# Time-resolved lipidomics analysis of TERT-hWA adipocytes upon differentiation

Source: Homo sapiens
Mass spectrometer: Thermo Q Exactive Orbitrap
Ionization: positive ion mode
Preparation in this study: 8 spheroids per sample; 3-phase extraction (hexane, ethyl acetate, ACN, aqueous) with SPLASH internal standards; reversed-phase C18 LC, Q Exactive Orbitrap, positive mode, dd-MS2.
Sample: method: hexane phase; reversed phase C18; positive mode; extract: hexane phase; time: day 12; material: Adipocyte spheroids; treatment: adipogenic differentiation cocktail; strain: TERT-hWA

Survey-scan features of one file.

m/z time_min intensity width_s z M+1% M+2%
325.1992 25.93 5.8e4 231 - - -
548.3762 25.93 5.5e4 27 - - -
670.8383 25.93 5.2e4 103 - - -
434.7809 25.93 5.2e4 40 - - -
838.8394 25.93 4.9e4 32 - - -
497.8315 25.93 4.9e4 66 - - -
256.0796 25.98 4.6e4 42 - - -
374.0635 25.98 4.6e4 45 - - -
990.9430 26.02 8.0e4 16 1 74 -
309.1312 26.02 3.9e4 32 - - -
602.8507 26.07 6.6e4 200 - - -
553.1982 26.07 4.2e4 40 - - -
341.3054 26.07 4.0e4 19 - - -
479.3936 26.11 8.5e4 649 - - -
442.3033 26.11 6.4e4 327 - - -
402.3581 26.11 4.9e4 56 - - -
341.9303 26.11 4.9e4 135 - - -
400.8850 26.11 4.6e4 74 - - -
288.2536 26.11 4.4e4 66 - - -
464.2927 26.16 5.8e4 48 - - -
339.1419 26.16 4.5e4 37 - - -
355.2821 26.20 5.2e4 136 - - -
335.2561 26.20 4.4e4 90 - - -
601.4715 26.20 4.2e4 21 - - -
289.1778 26.24 5.1e4 249 - - -
361.8563 26.29 4.5e4 34 - - -
429.8440 26.33 5.7e4 263 - - -
327.1786 26.33 4.4e4 11 - - -
297.2792 26.42 4.6e4 34 - - -
478.9275 26.42 4.3e4 27 - - -
751.5630 26.51 6.0e4 208 - - -
304.3002 26.51 5.6e4 24 - - -
541.4513 26.51 5.4e4 204 - - -
485.3598 26.51 5.3e4 98 - - -
539.5427 26.51 4.9e4 32 - - -
332.3316 26.55 4.6e4 82 - - -
513.3717 26.60 8.7e4 573 - - -
497.3978 26.60 4.4e4 21 - - -
402.8249 26.64 8.9e4 646 - - -
371.1016 26.64 4.4e4 29 - - -
